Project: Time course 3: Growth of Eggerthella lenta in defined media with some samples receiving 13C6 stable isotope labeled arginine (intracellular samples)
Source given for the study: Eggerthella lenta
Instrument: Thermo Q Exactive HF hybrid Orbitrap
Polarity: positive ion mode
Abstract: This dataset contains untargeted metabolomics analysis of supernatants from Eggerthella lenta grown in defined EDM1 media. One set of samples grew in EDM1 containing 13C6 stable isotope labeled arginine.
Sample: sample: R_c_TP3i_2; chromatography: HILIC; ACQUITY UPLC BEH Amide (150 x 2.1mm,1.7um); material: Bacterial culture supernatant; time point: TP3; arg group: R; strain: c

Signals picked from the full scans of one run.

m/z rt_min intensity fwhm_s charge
161.026 11.48 3.9e4 37 -
121.087 11.49 3.8e4 37 -
87.063 11.49 3.4e4 14 -
102.091 11.50 1.2e5 40 -
73.089 11.50 4.3e4 8 -
118.069 11.50 3.7e4 12 -
139.963 11.51 1.3e5 82 -
217.083 11.51 3.4e4 10 -
214.031 11.52 4.0e5 15 1
214.151 11.52 2.2e5 7 -
69.045 11.52 3.8e4 42 -
60.081 11.52 3.4e4 28 -
218.084 11.53 4.0e4 30 -
75.055 11.53 3.8e4 54 -
214.147 11.54 4.4e5 18 1
196.154 11.54 7.8e4 14 -
196.220 11.54 6.9e4 31 -
215.077 11.54 5.1e4 8 -
198.177 11.55 2.8e5 11 -
288.197 11.55 3.6e4 18 -
540.834 11.55 3.6e4 10 -
86.060 11.56 4.5e5 13 -
74.060 11.56 3.3e5 3 -
84.960 11.56 3.2e5 9 -
70.065 11.56 2.6e5 13 -
101.079 11.56 1.7e5 14 -
106.049 11.56 4.1e4 14 -
88.076 11.58 2.7e5 32 -
197.168 11.58 8.1e4 31 -
158.019 11.58 7.0e4 42 -
103.054 11.58 3.9e4 24 -
220.892 11.58 3.8e4 7 -
119.086 11.59 6.4e4 5 -
287.889 11.59 3.6e4 5 -
74.060 11.60 3.2e5 6 -
214.142 11.60 1.5e5 3 -
231.130 11.60 6.6e4 10 -
86.060 11.61 4.6e5 9 -
215.077 11.61 4.7e4 5 -
156.102 11.61 3.8e4 40 -
214.071 11.62 3.9e5 7 -
84.960 11.62 2.8e5 5 -
214.046 11.62 9.3e4 7 -
105.954 11.62 7.3e4 9 -
140.997 11.62 3.6e4 5 -
60.045 11.63 4.5e5 5 1
214.064 11.63 1.8e5 3 -
78.042 11.63 6.5e4 9 -
196.117 11.63 5.3e4 12 -
77.037 11.65 9.0e4 17 -
73.076 11.65 3.7e4 8 -
214.150 11.66 2.3e5 2 -
159.027 11.67 6.7e4 16 -
214.148 11.70 3.8e5 3 -
74.060 11.70 3.5e5 3 -
84.960 11.70 2.8e5 15 -
120.066 11.70 2.4e5 4 -
70.065 11.70 2.4e5 12 -
198.177 11.70 2.3e5 3 -
150.058 11.70 1.7e5 22 -
196.184 11.70 6.0e4 4 -
220.892 11.70 4.3e4 4 -
562.846 11.70 3.7e4 5 -
61.040 11.71 2.7e5 6 -
196.153 11.71 6.6e4 11 -
214.047 11.71 6.1e4 4 -
234.956 11.71 3.6e4 7 -
150.113 11.72 4.0e4 16 -
301.889 11.72 3.8e4 7 -
196.166 11.73 3.6e5 4 1
214.140 11.73 6.5e4 6 -
214.034 11.74 4.1e5 6 -
74.060 11.74 2.8e5 4 -
214.136 11.74 8.9e4 8 -
159.027 11.74 5.2e4 6 -
214.312 11.74 4.7e4 5 -
606.872 11.74 4.4e4 8 -
215.081 11.75 1.0e5 5 -
214.050 11.75 9.3e4 2 -
176.973 11.75 4.2e4 6 -
213.972 11.77 5.2e4 5 -
215.077 11.77 4.3e4 5 -
214.022 11.77 3.6e4 6 -
60.045 11.79 4.3e5 3 -
158.024 11.79 1.8e5 14 -
196.119 11.79 5.9e4 13 -
195.123 11.79 5.1e4 26 -
106.050 11.79 3.7e4 9 -
214.145 11.80 3.7e5 12 -
215.104 11.80 1.2e5 13 -
228.233 11.80 5.2e4 7 -
131.962 11.80 4.1e4 9 -
61.040 11.83 2.9e5 7 -
214.055 11.84 8.3e4 13 -
70.065 11.85 2.0e5 3 -
214.127 11.85 1.0e5 8 -
214.057 11.85 8.7e4 6 -
213.908 11.85 4.6e4 5 -
143.118 11.85 4.2e4 19 -
95.973 11.85 3.5e4 8 -
197.168 11.86 8.2e4 12 -
196.184 11.86 8.2e4 10 -
196.153 11.88 8.6e4 3 -
159.027 11.88 5.5e4 10 -
628.383 11.88 3.9e4 11 -
61.040 11.89 3.1e5 4 -
119.086 11.89 8.9e4 18 -
69.070 11.89 3.6e4 9 -
214.140 11.90 1.1e5 4 -
214.116 11.91 1.7e5 10 -
77.037 11.95 8.1e4 10 -
213.969 11.96 3.9e4 10 -
88.076 11.99 2.3e5 3 -
